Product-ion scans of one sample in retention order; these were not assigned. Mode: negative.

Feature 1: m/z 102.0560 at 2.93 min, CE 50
mz,intensity
52.699,668
55.479,538
61.989,553
87.076,564
90.706,546
96.422,514
102.056,999

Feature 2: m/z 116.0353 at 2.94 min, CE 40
mz,intensity
71.007,181
84.093,188
99.926,999
101.868,193

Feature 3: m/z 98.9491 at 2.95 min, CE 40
mz,intensity
59.014,111
98.949,999

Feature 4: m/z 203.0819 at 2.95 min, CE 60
mz,intensity
59.014,999
201.071,255

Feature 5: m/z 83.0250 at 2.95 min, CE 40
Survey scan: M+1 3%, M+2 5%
mz,intensity
59.993,10
68.002,51
83.025,999

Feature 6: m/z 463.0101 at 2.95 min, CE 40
mz,intensity
59.014,97
174.992,46
201.027,102
201.071,366
202.079,999
203.087,960
217.003,152

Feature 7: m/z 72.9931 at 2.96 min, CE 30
mz,intensity
60.095,230
72.993,999

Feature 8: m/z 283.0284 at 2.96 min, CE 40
mz,intensity
59.014,493
201.026,342
201.046,41
201.071,394
202.079,999
203.087,906

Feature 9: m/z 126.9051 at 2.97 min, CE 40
mz,intensity
59.014,68
126.905,999

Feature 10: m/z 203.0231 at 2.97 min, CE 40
mz,intensity
59.014,999
201.071,220
203.025,102

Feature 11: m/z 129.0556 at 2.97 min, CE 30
mz,intensity
73.779,702
84.587,673
102.379,618
118.726,728
129.056,999

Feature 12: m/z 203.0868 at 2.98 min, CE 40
mz,intensity
59.014,999
159.033,42
201.072,222
203.087,560

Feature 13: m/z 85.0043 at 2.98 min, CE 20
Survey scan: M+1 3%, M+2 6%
mz,intensity
52.942,999

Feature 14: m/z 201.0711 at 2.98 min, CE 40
mz,intensity
59.014,999
157.036,44

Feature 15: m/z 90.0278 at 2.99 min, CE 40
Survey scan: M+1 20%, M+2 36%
mz,intensity
51.689,119
80.236,109
90.028,999

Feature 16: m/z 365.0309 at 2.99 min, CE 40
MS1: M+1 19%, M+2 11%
mz,intensity
59.014,406
95.948,41
157.035,48
201.026,431
201.046,48
201.051,47
201.071,368
202.079,972
202.979,47
203.087,999
265.000,45
358.249,45

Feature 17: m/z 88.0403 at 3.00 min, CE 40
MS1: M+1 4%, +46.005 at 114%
mz,intensity
50.411,22
58.084,25
88.040,999

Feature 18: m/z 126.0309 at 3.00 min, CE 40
mz,intensity
73.070,127
126.031,999

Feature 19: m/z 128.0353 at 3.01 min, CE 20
mz,intensity
62.337,24
121.641,20
128.035,999

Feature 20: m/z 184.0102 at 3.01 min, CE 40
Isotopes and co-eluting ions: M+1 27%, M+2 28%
mz,intensity
82.413,511
84.541,534
159.116,525
177.330,510
184.010,999

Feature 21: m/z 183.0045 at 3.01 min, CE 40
mz,intensity
52.020,206
123.009,266
141.831,221
170.877,232
183.004,999

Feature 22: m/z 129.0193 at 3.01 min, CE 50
mz,intensity
63.975,982
93.245,999

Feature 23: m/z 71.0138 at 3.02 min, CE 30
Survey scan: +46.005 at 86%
mz,intensity
68.748,192
71.014,999

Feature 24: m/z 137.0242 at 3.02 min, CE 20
mz,intensity
93.035,999
98.884,662

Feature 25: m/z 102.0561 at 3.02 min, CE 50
mz,intensity
52.586,601
61.988,999
67.712,570
75.313,488
102.056,798

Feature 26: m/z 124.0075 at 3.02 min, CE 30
mz,intensity
59.014,368
124.008,999

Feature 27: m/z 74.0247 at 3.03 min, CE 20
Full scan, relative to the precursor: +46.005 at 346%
mz,intensity
56.510,22
56.951,23
74.025,999

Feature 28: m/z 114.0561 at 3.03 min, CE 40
mz,intensity
113.926,111
114.056,999

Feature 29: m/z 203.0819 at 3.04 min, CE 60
mz,intensity
59.014,999
201.071,268

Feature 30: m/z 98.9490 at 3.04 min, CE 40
mz,intensity
57.654,38
59.014,142
98.949,999

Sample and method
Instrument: Thermo Orbitrap Exploris 120
This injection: run type: pooled QC; method: QC scan range m/z 70-1050; chromatography: HILIC; Atlantis Premier BEH Z-HILIC Column (2.1 × 100 mm, 1.7 μm); material: Colon
Project: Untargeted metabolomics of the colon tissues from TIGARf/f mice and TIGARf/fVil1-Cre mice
